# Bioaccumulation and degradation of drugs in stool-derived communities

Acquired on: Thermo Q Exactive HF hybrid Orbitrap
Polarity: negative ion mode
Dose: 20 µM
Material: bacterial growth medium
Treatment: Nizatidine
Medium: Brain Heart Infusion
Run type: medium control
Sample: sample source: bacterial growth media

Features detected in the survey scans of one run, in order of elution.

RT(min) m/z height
1.76 191.049 1.0e6
1.76 530.186 9.9e5
1.76 148.043 8.9e5
1.76 329.136 8.4e5
1.76 458.146 6.0e5
1.76 399.152 5.9e5
1.76 411.225 5.2e5
1.76 300.157 3.5e5
1.76 362.092 3.5e5
1.76 200.069 3.2e5
1.76 526.227 3.0e5
1.76 201.033 2.7e5
1.76 305.043 2.5e5
1.76 413.168 2.2e5
1.76 490.194 2.2e5
1.76 310.997 2.1e5
1.76 204.981 2.0e5
1.76 235.082 2.0e5
1.76 100.003 1.9e5
1.76 433.134 1.9e5
1.76 190.072 1.8e5
1.76 385.173 1.6e5
1.76 349.013 1.6e5
1.76 323.014 1.6e5
1.76 226.995 1.6e5
1.76 293.114 1.4e5
1.76 181.061 1.3e5
1.76 321.109 7.7e5
1.76 267.060 3.1e5
1.76 132.029 1.8e5
1.76 373.123 1.8e5
1.76 315.103 1.7e5
1.76 202.018 1.7e5
1.76 266.098 1.6e5
1.76 159.046 1.5e5
1.76 174.023 1.4e5
1.76 167.001 1.4e5
1.77 366.083 1.3e6
1.77 291.099 8.7e5
1.77 544.202 3.0e5
1.77 514.253 1.5e5
1.78 393.102 1.4e6
1.78 358.145 2.6e5
1.79 348.178 5.9e5
1.79 336.120 2.0e5
1.79 290.115 5.4e5
1.79 360.178 3.1e5
1.79 188.933 1.4e5
1.80 328.188 8.6e5
1.80 426.109 2.3e5
1.80 362.194 2.1e5
1.80 447.149 1.7e5
1.80 450.149 1.5e5
1.81 162.042 3.6e5
1.81 420.138 3.6e5
1.81 378.108 3.3e5
1.81 187.036 2.7e5
1.81 418.123 2.1e5
1.81 82.526 2.0e5
1.81 82.528 1.8e5
1.81 186.113 9.0e5
1.81 165.078 5.6e5
1.81 250.057 2.7e5
1.81 294.028 2.4e5
1.81 204.051 1.7e5
1.81 114.019 1.7e5
1.81 142.061 1.6e5
1.81 173.104 1.4e5
1.81 404.183 1.4e5
1.81 211.083 1.4e5
1.82 406.123 7.1e5
1.82 184.074 2.0e5
1.82 282.156 1.6e5
1.83 146.938 1.2e6
1.83 309.101 3.2e5
1.84 143.046 1.1e6
1.84 245.078 5.7e5
1.84 342.106 4.9e5
1.84 169.061 1.9e5
1.84 224.114 1.7e5
1.84 319.078 1.7e5
1.84 212.104 1.4e5
1.84 241.083 5.6e5
1.84 357.056 4.6e5
1.84 133.079 1.9e5
1.85 425.241 1.1e6
1.85 184.061 6.8e5
1.85 94.994 4.1e5
1.85 197.056 1.6e5
1.85 298.055 1.5e5
1.86 745.358 8.6e5
1.86 275.039 5.0e5
1.86 99.044 4.7e5
1.86 313.114 4.2e5
1.86 209.104 2.5e5
1.86 102.948 2.1e5
1.86 154.062 1.6e5
1.86 263.104 1.6e5
1.86 61.987 4.2e5
1.86 215.049 3.7e5
1.86 245.114 2.9e5
1.86 261.088 2.7e5
1.86 323.098 1.7e5
1.86 216.088 1.7e5
1.86 174.933 1.5e5
1.88 101.024 7.8e5
1.88 119.034 7.7e5
1.88 124.062 5.4e5
1.88 485.262 1.5e5
1.88 229.065 1.4e5
1.89 229.119 5.0e5
1.89 200.056 3.1e5
1.89 376.224 1.4e5
1.89 437.157 1.3e5
1.89 600.251 1.5e6
1.89 356.256 1.3e6
1.89 191.002 1.0e6
1.89 164.057 6.8e5
1.89 375.152 3.8e5
1.89 455.168 1.5e5
1.89 353.111 1.4e5
1.89 326.091 1.3e5
1.90 124.062 8.7e5
1.90 389.157 7.6e5
1.90 588.269 5.6e5
1.90 426.150 5.2e5
1.90 389.097 4.7e5
1.90 551.215 4.3e5
1.90 348.133 3.5e5
1.90 519.210 2.6e5
1.90 419.113 1.3e5
1.91 336.120 1.1e6
1.91 518.226 4.5e5
1.91 209.049 4.5e5
1.91 396.118 1.4e5
1.91 427.137 8.8e5
1.91 271.145 3.8e5
1.91 285.084 3.2e5
1.91 584.368 1.9e5
1.91 265.065 1.8e5
1.91 313.079 1.8e5
1.92 265.019 1.1e6
1.92 441.199 4.9e5
1.92 296.957 3.3e5
1.92 566.284 2.4e5
1.92 214.022 1.7e5
1.92 590.226 1.7e5
1.92 464.190 1.7e5
1.93 201.034 1.5e6
1.93 152.023 6.9e5
1.93 429.145 6.8e5
1.93 353.068 4.6e5
1.93 132.056 4.2e5
1.93 175.024 4.1e5
1.93 303.060 3.4e5
1.93 108.019 3.0e5
1.93 228.069 2.4e5
1.93 505.267 2.3e5
1.93 226.145 1.9e5
1.93 351.094 1.9e5
1.93 552.200 1.8e5
1.93 370.199 1.7e5
1.93 135.970 1.5e5
1.93 479.063 1.5e5
1.93 402.189 1.5e5
1.94 263.081 1.1e6
1.94 228.101 7.2e5
1.94 157.036 6.1e5
1.94 61.987 5.5e5
1.94 172.097 5.2e5
1.94 265.077 3.7e5
1.94 311.065 3.5e5
1.94 466.148 3.3e5
1.94 385.148 2.3e5
1.94 303.120 2.1e5
1.94 113.806 2.1e5
1.94 194.012 2.1e5
1.94 248.080 2.0e5
1.94 228.042 1.6e5
1.94 232.119 1.4e5
1.94 385.126 1.3e5
1.94 361.162 1.1e6
1.94 477.197 2.7e5
1.94 113.803 2.5e5
1.94 430.183 1.9e5
1.94 404.183 1.9e5
1.94 204.070 1.7e5
1.94 180.033 1.6e5
1.94 216.051 1.5e5
1.94 323.106 1.4e5
1.94 498.290 1.3e5
1.95 152.986 1.2e6
1.95 472.194 6.8e5
1.95 373.034 3.7e5
1.95 327.029 3.5e5
1.95 425.205 3.5e5
1.95 325.081 1.8e5
1.95 267.010 1.7e5
1.95 273.110 1.5e5
1.95 281.025 1.4e5
